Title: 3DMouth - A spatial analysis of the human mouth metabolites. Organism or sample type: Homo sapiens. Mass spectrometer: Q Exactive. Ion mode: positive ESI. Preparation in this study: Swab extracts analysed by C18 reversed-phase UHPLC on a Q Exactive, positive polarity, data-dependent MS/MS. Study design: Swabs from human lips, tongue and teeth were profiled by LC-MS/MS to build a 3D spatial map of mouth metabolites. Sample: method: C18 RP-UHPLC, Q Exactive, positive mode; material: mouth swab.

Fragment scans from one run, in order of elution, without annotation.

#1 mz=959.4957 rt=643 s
{"peaks": [[87.0454, 4], [89.0612, 12], [91.0588, 4], [95.0163, 8], [103.0757, 100], [104.0801, 4], [117.0928, 4], [133.0860, 7], [145.0688, 2], [147.0471, 8], [147.1014, 17], [148.1062, 1], [167.0573, 1], [169.0362, 1], [191.0754, 1], [195.0524, 1], [225.0467, 6], [227.0244, 1], [285.0118, 1], [299.0669, 3], [319.1772, 1], [344.9815, 1], [359.0298, 2], [363.2025, 1], [419.0008, 1], [447.3552, 3], [495.2841, 1], [583.3405, 1]]}

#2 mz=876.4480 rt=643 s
{"peaks": [[87.0453, 5], [89.0602, 12], [91.0588, 3], [95.0163, 11], [103.0757, 100], [104.0804, 4], [115.0763, 1], [117.0922, 3], [133.0876, 6], [145.0696, 4], [147.0490, 5], [147.1015, 19], [167.0569, 2], [177.1138, 1], [191.0758, 2], [195.0522, 1], [209.1399, 1], [225.0461, 5], [227.0230, 1], [237.0820, 2], [285.0136, 1], [299.0659, 4], [324.1774, 1], [344.9792, 1], [359.0329, 2], [363.2022, 1], [407.2315, 2], [447.3563, 1], [451.2564, 1], [495.2888, 1]]}

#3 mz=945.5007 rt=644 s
{"peaks": [[83.0615, 1], [87.0451, 2], [89.0602, 11], [91.0586, 4], [95.0167, 7], [103.0757, 100], [104.0803, 5], [115.0765, 1], [117.0919, 2], [133.0876, 5], [145.0690, 2], [147.0492, 7], [147.1016, 20], [159.1033, 1], [167.0579, 4], [195.0527, 1], [207.0886, 1], [225.0426, 6], [226.0451, 1], [227.0250, 2], [237.0788, 1], [285.0118, 1], [295.0999, 1], [297.0537, 1], [299.0673, 4], [359.0361, 3], [363.2053, 1], [407.2305, 2], [447.3534, 1], [451.2604, 1], [539.3043, 1], [708.0374, 1], [923.9281, 1]]}

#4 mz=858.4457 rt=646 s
{"peaks": [[87.0451, 2], [89.0601, 12], [91.0585, 3], [95.0173, 5], [103.0758, 100], [104.0799, 3], [117.0926, 1], [131.8510, 1], [133.0865, 4], [147.0490, 7], [147.1016, 16], [148.1068, 2], [167.0567, 2], [177.1141, 2], [195.0530, 2], [225.0461, 8], [227.0435, 1], [275.1488, 2], [299.0652, 2], [319.1758, 2], [407.2285, 2], [448.3623, 1], [495.2856, 2], [693.0271, 2], [817.2123, 2]]}

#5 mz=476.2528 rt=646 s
{"peaks": [[90.9781, 3], [111.0454, 1], [116.1451, 3], [129.0558, 1], [130.1606, 4], [155.0702, 26], [156.0744, 1], [173.0835, 4], [200.2372, 100], [201.2407, 24], [217.1077, 5], [242.2865, 1], [389.1871, 3], [433.2070, 28], [434.2090, 5]]}

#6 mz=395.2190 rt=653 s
{"peaks": [[116.9723, 48], [116.9847, 31], [131.0018, 22], [143.0010, 7], [145.0175, 21], [157.0177, 15], [158.9948, 34], [167.0382, 13], [170.9974, 19], [173.0109, 59], [174.9924, 80], [175.0075, 16], [176.9879, 19], [177.0056, 50], [179.0033, 14], [181.0546, 16], [185.0134, 17], [187.0290, 26], [189.0057, 100], [191.0039, 22], [191.0240, 26], [195.0706, 18], [199.0294, 17], [203.0216, 28], [209.0860, 13], [213.0442, 13], [217.0395, 8], [313.1727, 23], [331.1770, 85], [332.1807, 23], [333.1733, 36], [334.8170, 25], [349.1881, 78], [350.1973, 20], [351.1829, 28], [367.1979, 32]]}

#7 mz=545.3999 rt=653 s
{"peaks": [[116.1437, 3], [186.2241, 2], [200.2372, 100], [201.2406, 15], [270.2882, 2], [270.3152, 39], [271.3185, 8]]}

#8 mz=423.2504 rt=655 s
{"peaks": [[116.9722, 58], [116.9860, 23], [118.9685, 7], [131.0013, 17], [143.0014, 12], [145.0158, 29], [158.9952, 32], [170.9962, 7], [173.0107, 43], [174.9901, 76], [175.0055, 11], [176.9882, 21], [177.0054, 43], [179.0024, 14], [181.0528, 11], [185.0127, 18], [187.0287, 27], [189.0057, 78], [191.0038, 22], [191.0239, 25], [195.0707, 23], [199.0294, 18], [203.0216, 32], [213.0429, 10], [217.0389, 7], [237.1164, 9], [261.8986, 8], [341.2048, 24], [359.2087, 100], [360.2123, 28], [361.2049, 29], [377.2190, 69], [378.2226, 25], [378.7838, 8], [379.2149, 25], [395.2310, 37]]}

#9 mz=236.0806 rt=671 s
{"peaks": [[83.0503, 2], [84.9603, 8], [101.0611, 2], [111.0446, 8], [113.9652, 5], [119.0028, 2], [124.0479, 5], [129.0559, 3], [131.9754, 2], [155.0704, 37], [155.9768, 8], [159.0693, 4], [159.9708, 3], [163.0280, 19], [169.9330, 20], [172.0594, 5], [172.9790, 2], [173.0810, 9], [181.0412, 5], [181.0648, 5], [183.9121, 16], [185.9307, 7], [193.0978, 10], [201.9227, 25], [203.9386, 22], [208.8862, 3], [213.8935, 5], [213.9227, 100], [214.0685, 2], [214.0855, 15], [214.9263, 11], [217.1099, 4], [219.9332, 10], [226.8962, 4], [231.9332, 15], [236.0804, 49]]}

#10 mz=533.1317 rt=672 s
{"peaks": [[76.0977, 4], [97.0037, 4], [102.0926, 10], [116.0906, 5], [155.0717, 15], [179.0003, 47], [201.0245, 6], [245.0132, 6], [245.0490, 14], [267.0536, 33], [271.0310, 59], [289.0368, 66], [290.0432, 5], [315.0579, 20], [376.1029, 5], [377.0891, 88], [378.0993, 22], [394.3758, 5], [464.0639, 5], [505.1423, 14], [522.8436, 5], [533.1327, 100]]}

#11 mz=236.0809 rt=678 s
{"peaks": [[83.0503, 2], [84.9608, 3], [89.0613, 1], [101.0610, 1], [111.0457, 4], [113.9655, 5], [119.0029, 2], [129.0560, 2], [131.9750, 2], [155.0703, 23], [155.9763, 3], [156.0758, 3], [159.0348, 2], [159.0683, 1], [163.0278, 10], [169.9328, 18], [173.0833, 6], [181.0403, 3], [181.0648, 3], [183.9123, 18], [185.9308, 6], [186.9381, 3], [193.1005, 5], [201.9225, 28], [203.9382, 20], [213.9225, 100], [214.0890, 7], [214.9050, 1], [214.9267, 8], [215.9035, 2], [217.1086, 2], [219.9004, 1], [219.9332, 11], [226.8963, 3], [231.9333, 16], [236.0805, 24]]}

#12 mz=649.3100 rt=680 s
{"peaks": [[83.0501, 5], [111.0454, 16], [155.0703, 100], [173.0807, 29], [217.1074, 30], [480.2852, 4], [551.3334, 4], [570.7649, 4], [605.2866, 7], [649.3187, 17]]}

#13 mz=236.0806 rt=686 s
{"peaks": [[84.9609, 1], [101.0606, 2], [111.0455, 3], [129.0562, 1], [131.9756, 1], [155.0703, 18], [156.0745, 2], [159.0690, 1], [163.0276, 7], [169.9329, 17], [172.0583, 1], [173.0808, 4], [181.0395, 2], [181.0639, 2], [183.9121, 21], [184.9139, 1], [185.9305, 7], [186.9383, 2], [192.0927, 1], [193.0999, 5], [197.8932, 1], [201.9226, 24], [203.0610, 1], [203.9383, 21], [213.8939, 4], [213.9225, 100], [214.0855, 6], [214.9264, 7], [217.1100, 2], [219.9330, 12], [229.0784, 1], [231.9110, 1], [231.9329, 17], [236.0803, 17]]}

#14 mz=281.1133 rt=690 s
{"peaks": [[84.9606, 2], [89.0602, 28], [106.0668, 2], [107.0719, 24], [107.1321, 2], [110.1519, 2], [113.9655, 4], [131.9751, 3], [147.0563, 6], [149.0720, 2], [160.9090, 2], [175.0506, 13], [179.9417, 2], [180.8903, 3], [190.8748, 2], [193.0624, 3], [193.0975, 22], [197.8929, 4], [208.8832, 19], [213.8914, 10], [215.9036, 4], [219.0764, 100], [220.0834, 11], [224.8809, 2], [226.8937, 14], [231.8997, 31], [236.8781, 21], [237.0869, 43], [238.0919, 3], [241.8833, 14], [253.8808, 22], [254.8914, 3], [257.8803, 7], [257.9782, 2], [259.8950, 22], [264.8745, 4]]}

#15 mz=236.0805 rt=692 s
{"peaks": [[84.9608, 2], [101.0613, 2], [111.0456, 4], [129.0558, 1], [155.0702, 14], [156.0756, 2], [163.0276, 6], [169.9327, 18], [173.0811, 4], [181.0389, 2], [181.0646, 2], [183.9120, 22], [184.9141, 1], [185.9279, 6], [186.9379, 2], [193.1001, 3], [195.9141, 1], [201.9225, 25], [202.9254, 1], [203.9383, 20], [213.8940, 4], [213.9225, 100], [214.0888, 4], [214.9263, 8], [217.1099, 2], [219.9332, 12], [231.9329, 16], [236.0802, 19]]}

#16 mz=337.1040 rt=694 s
{"peaks": [[84.9613, 6], [113.9646, 5], [234.1884, 6], [251.8498, 7], [269.8638, 7], [303.8684, 12], [313.8509, 12], [314.8217, 6], [314.8584, 8], [315.8911, 11], [337.1043, 100]]}

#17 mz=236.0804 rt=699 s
{"peaks": [[84.9612, 2], [111.0456, 3], [155.0702, 16], [156.0756, 2], [163.0301, 6], [169.9327, 17], [173.0831, 4], [181.0404, 2], [181.0643, 1], [183.9120, 22], [185.9277, 6], [186.9381, 2], [193.1002, 3], [201.9225, 26], [202.9257, 2], [203.9383, 20], [213.8940, 3], [213.9225, 100], [214.0855, 6], [214.9263, 7], [219.9332, 11], [229.0776, 1], [231.9331, 16], [236.0802, 21]]}

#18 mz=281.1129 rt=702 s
{"peaks": [[87.0452, 3], [89.0602, 32], [107.0718, 30], [113.9655, 3], [147.0572, 11], [149.0726, 4], [175.0501, 19], [193.0999, 30], [194.1026, 3], [197.8929, 3], [208.8853, 4], [219.0761, 100], [220.0820, 12], [226.8968, 13], [231.9037, 11], [236.8815, 11], [237.0869, 33], [238.0922, 3], [241.8861, 4], [253.8850, 11], [257.9704, 2], [259.8980, 11], [264.8767, 3]]}

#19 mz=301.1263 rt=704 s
{"peaks": [[84.9607, 3], [128.0479, 3], [133.1018, 4], [155.0710, 5], [173.0010, 3], [178.8943, 5], [195.8977, 7], [206.8909, 13], [213.9064, 4], [224.8984, 27], [235.8749, 4], [251.8857, 26], [254.8480, 26], [256.8544, 4], [256.8868, 4], [267.8564, 5], [267.8995, 4], [269.8539, 7], [272.8609, 6], [277.8691, 14], [301.1255, 100]]}

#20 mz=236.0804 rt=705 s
{"peaks": [[83.0503, 1], [111.0444, 3], [124.0477, 1], [129.0560, 1], [155.0703, 16], [156.0754, 2], [159.0689, 1], [163.0276, 7], [169.9328, 15], [173.0816, 5], [181.0408, 2], [181.0639, 2], [183.9120, 22], [185.9277, 4], [186.9382, 3], [193.0995, 2], [195.9143, 2], [201.9226, 28], [202.9248, 1], [203.9384, 20], [213.8940, 3], [213.9225, 100], [214.0856, 5], [214.9229, 8], [217.1098, 2], [219.9334, 12], [231.9331, 18], [236.0804, 18]]}

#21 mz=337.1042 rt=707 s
{"peaks": [[79.9586, 5], [84.9605, 7], [251.8499, 9], [269.8618, 7], [313.8501, 6], [314.8581, 12], [315.8895, 11], [337.1046, 100]]}

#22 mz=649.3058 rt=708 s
{"peaks": [[105.0316, 4], [111.0387, 4], [111.0458, 16], [145.8407, 4], [155.0701, 100], [173.0836, 25], [217.1066, 29], [220.1962, 4], [412.8218, 4], [473.0797, 4], [563.2704, 5]]}

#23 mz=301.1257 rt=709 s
{"peaks": [[112.0887, 4], [155.0721, 5], [195.8981, 5], [206.8905, 4], [219.8758, 4], [224.9013, 17], [232.9442, 4], [249.2654, 4], [251.8855, 26], [254.8518, 8], [254.8892, 4], [256.8535, 6], [267.8983, 5], [268.8549, 4], [269.8528, 6], [277.8659, 4], [278.8751, 5], [293.7477, 4], [301.1256, 100]]}

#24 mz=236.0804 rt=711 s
{"peaks": [[83.0502, 1], [111.0457, 3], [119.0028, 1], [155.0702, 22], [156.0759, 3], [159.0685, 1], [163.0278, 9], [169.9328, 14], [172.0578, 1], [173.0811, 5], [181.0401, 1], [181.0636, 1], [183.9120, 21], [185.9279, 7], [186.9368, 2], [193.0972, 4], [195.9129, 2], [201.9226, 28], [203.9386, 21], [213.8936, 3], [213.9225, 100], [214.0856, 7], [214.9266, 7], [217.1104, 1], [219.9330, 9], [229.0774, 2], [231.9330, 16], [236.0803, 24]]}

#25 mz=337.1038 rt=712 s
{"peaks": [[78.9157, 5], [116.0939, 6], [251.8485, 7], [302.7968, 6], [315.8556, 7], [315.8874, 15], [331.8624, 7], [332.8327, 7], [337.1047, 100]]}

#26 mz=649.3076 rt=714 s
{"peaks": [[99.0678, 5], [111.0456, 25], [137.0172, 5], [155.0704, 100], [156.0753, 10], [173.0834, 27], [207.2072, 6], [217.1101, 29], [421.6807, 6]]}

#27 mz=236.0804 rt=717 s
{"peaks": [[83.0502, 1], [84.9610, 3], [101.0609, 1], [111.0457, 5], [124.0477, 1], [129.0556, 1], [155.0702, 23], [159.0342, 2], [159.0684, 1], [163.0279, 11], [169.9328, 15], [170.9348, 1], [173.0810, 6], [177.0570, 1], [181.0405, 2], [181.0645, 3], [183.9120, 20], [185.9279, 5], [186.9380, 1], [193.0993, 3], [195.9143, 1], [201.9226, 25], [203.9383, 20], [213.8936, 3], [213.9225, 100], [214.0888, 8], [214.9264, 9], [217.1099, 3], [219.9330, 9], [229.0788, 1], [231.9329, 19], [236.0843, 25]]}

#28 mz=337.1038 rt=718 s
{"peaks": [[111.9074, 5], [303.8668, 11], [313.8515, 6], [315.8923, 30], [331.8616, 8], [337.1044, 100]]}

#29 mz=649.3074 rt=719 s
{"peaks": [[101.8848, 4], [111.0450, 10], [155.0703, 100], [156.0747, 6], [173.0826, 7], [217.1104, 24], [267.0887, 5], [318.3569, 5], [414.2977, 5], [435.3972, 5], [513.8909, 5], [649.3150, 16]]}
